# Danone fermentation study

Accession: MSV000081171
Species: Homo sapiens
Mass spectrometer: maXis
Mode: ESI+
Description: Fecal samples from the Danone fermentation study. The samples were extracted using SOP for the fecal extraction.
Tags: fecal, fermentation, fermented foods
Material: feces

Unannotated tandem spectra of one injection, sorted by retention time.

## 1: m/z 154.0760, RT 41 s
[82.0186,7] | [93.0212,6] | [93.0336,5] | [100.9904,6] | [110.0589,6] | [111.0440,7] | [113.9607,4] | [114.0435,12] | [128.0389,4] | [134.0245,3] | [134.0602,11] | [135.9614,4] | [139.9820,4] | [142.0573,7] | [154.0760,100]

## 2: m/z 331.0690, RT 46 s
[149.0602,100] | [150.0622,4] | [157.0827,7] | [203.0183,8] | [221.0336,12] | [331.0669,11]

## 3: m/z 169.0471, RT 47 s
[84.9615,6] | [88.9541,3] | [111.1024,4] | [116.9677,5] | [123.0445,13] | [144.9790,5] | [146.0363,5] | [146.9850,4] | [151.9429,4] | [155.0502,5] | [158.0642,5] | [160.0753,5] | [161.8956,4] | [167.0539,5] | [169.0465,100]

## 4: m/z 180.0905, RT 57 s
[107.0848,8] | [133.0309,4] | [143.1088,11] | [144.0613,6] | [170.0824,5] | [171.0854,91] | [180.0902,100]

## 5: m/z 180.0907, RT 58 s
[118.0503,4] | [124.0507,5] | [143.1069,6] | [144.0639,6] | [162.0836,11] | [171.0849,100] | [172.0898,5] | [180.0910,92]

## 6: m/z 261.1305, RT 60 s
[108.9770,3] | [125.0900,3] | [126.9850,3] | [144.9957,2] | [162.0083,4] | [171.0831,9] | [171.1857,3] | [173.0338,4] | [178.0436,4] | [180.0920,23] | [182.0876,3] | [183.1101,4] | [196.0059,3] | [203.0658,3] | [203.0868,3] | [217.0727,7] | [219.0882,2] | [261.1283,100]

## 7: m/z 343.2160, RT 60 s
[105.0340,22] | [163.0737,53] | [164.0777,5] | [183.0998,100] | [184.1028,8]

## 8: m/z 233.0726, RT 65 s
[105.0336,100] | [113.0183,30] | [117.0010,30] | [130.0649,47] | [142.0856,30] | [143.9978,28] | [148.0643,51] | [153.0864,21] | [160.9886,44] | [177.0270,25] | [182.0492,23] | [191.9600,20] | [192.9420,44] | [209.0651,28] | [210.0712,41] | [218.0692,23]

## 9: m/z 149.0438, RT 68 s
[95.0506,9] | [97.9939,10] | [105.0320,100] | [105.0743,9] | [106.0359,11] | [121.1045,8] | [134.0125,9] | [136.0151,11] | [137.0169,8] | [138.0535,10] | [144.9599,10] | [147.0435,8]

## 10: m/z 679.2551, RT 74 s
[143.0694,4] | [199.0804,4] | [221.0562,5] | [337.1052,49] | [338.1116,12] | [363.0150,4] | [365.1364,100] | [366.1348,23] | [492.9678,4] | [494.4774,5] | [505.2080,5] | [533.0211,6] | [610.3937,5]

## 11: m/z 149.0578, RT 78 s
[105.0339,18] | [106.0378,2] | [107.0235,2] | [113.0335,2] | [121.0973,1] | [125.1395,3] | [138.9864,2] | [149.0592,100]

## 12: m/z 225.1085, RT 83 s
[85.0273,6] | [105.0297,11] | [106.9211,5] | [112.9877,5] | [120.0834,6] | [122.0183,6] | [126.0513,14] | [137.0237,5] | [159.9710,6] | [172.9514,7] | [179.0685,5] | [181.0533,5] | [184.9789,6] | [191.0307,7] | [200.0574,6] | [203.0797,6] | [207.0672,16] | [225.1087,100]
